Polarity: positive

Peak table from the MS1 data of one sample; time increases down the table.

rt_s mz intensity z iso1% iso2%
168 501.288 2.5e4 1 23 -
168 176.071 1.1e4 - - -
168 274.077 1.0e4 - - -
168 316.062 9.0e3 - - -
168 530.755 7.0e3 2 80 -
168 190.031 4.3e3 - - -
169 771.414 5.3e3 - - -
169 434.734 3.3e4 - - -
169 398.704 2.8e4 2 41 -
169 593.313 2.7e4 2 60 -
169 548.284 2.1e4 1 26 -
169 603.601 1.6e4 3 101 -
169 598.280 1.5e4 3 95 -
169 444.220 1.2e4 - - -
169 453.204 1.1e4 - - -
169 419.241 9.6e3 1 25 -
169 313.173 9.4e3 - - -
169 885.923 9.2e3 2 98 -
169 877.943 8.4e3 2 105 -
169 439.977 7.4e3 - - -
169 355.177 7.1e3 - - -
169 354.978 6.8e3 - - -
169 772.420 6.5e3 1 34 -
169 592.289 6.2e3 - - -
169 771.423 5.9e3 - - -
169 348.179 5.7e3 2 38 -
169 616.250 5.6e3 3 102 -
169 605.606 5.3e3 3 108 -
169 741.885 5.2e3 2 97 -
169 579.983 5.1e3 - - -
169 313.512 4.7e3 - - -
169 346.854 4.4e3 - - -
169 585.627 2.9e4 3 103 -
169 519.783 2.5e4 2 55 -
169 430.230 1.8e4 - - -
169 395.880 1.2e4 3 69 -
169 439.723 9.6e3 2 41 -
169 452.956 9.6e3 2 59 -
169 274.646 6.7e3 - - -
169 592.958 6.7e3 - - -
169 610.927 6.1e3 3 106 -
169 596.280 5.5e3 3 68 -
169 405.688 5.0e3 - - -
169 449.207 4.7e3 2 46 -
169 557.294 4.3e3 - - -
169 405.188 4.3e3 - - -
169 896.908 4.2e3 2 114 -
170 521.781 9.3e3 2 53 -
170 695.358 7.7e3 1 45 -
170 300.140 5.8e3 - - -
170 561.324 1.3e4 1 26 -
170 424.162 9.3e3 2 46 -
170 809.363 5.7e3 1 47 -
170 231.907 5.5e3 - - -
170 670.819 4.3e3 - - -
170 498.946 1.3e4 3 73 -
170 459.277 1.1e4 - - -
170 670.328 5.7e3 1 42 -
170 497.234 4.9e3 - - -
170 629.637 4.4e3 3 104 -
171 237.002 4.8e3 - - -
171 307.483 2.5e4 2 23 -
171 451.991 2.4e4 - - -
171 601.984 2.3e4 3 94 -
171 452.243 1.7e4 - - -
171 431.997 1.1e4 1 23 -
171 447.236 8.2e3 - - -
171 308.482 6.5e3 - - -
171 461.227 6.0e3 2 54 -
171 447.489 5.7e3 - - -
171 461.481 5.6e3 - - -
171 299.495 4.6e3 2 35 -
171 597.989 6.2e3 - - -
171 452.490 4.5e3 - - -
171 543.297 4.3e3 - - -
172 554.264 1.2e4 3 83 -
172 400.183 7.5e3 - - -
172 479.241 2.9e4 - - -
172 629.846 1.0e4 2 105 -
172 500.188 9.2e3 2 49 -
172 961.423 6.2e3 - - -
172 639.320 5.5e3 - - -
172 383.391 4.5e3 - - -
172 532.254 4.3e3 - - -
172 478.987 2.8e4 2 54 -
172 638.315 2.1e4 3 96 -
172 403.442 1.5e4 - - -
172 937.986 1.5e4 2 107 -
172 398.698 1.0e4 2 69 -
172 796.379 1.0e4 2 94 -
172 454.238 1.0e4 3 74 -
172 632.983 1.0e4 3 117 -
172 531.252 9.6e3 3 122 -
172 442.558 9.3e3 3 82 -
172 465.248 7.3e3 - - -
172 663.333 7.1e3 2 63 -
172 544.241 6.9e3 3 69 -
172 488.479 6.7e3 - - -
172 464.997 6.4e3 2 63 -
172 488.728 6.2e3 2 36 -
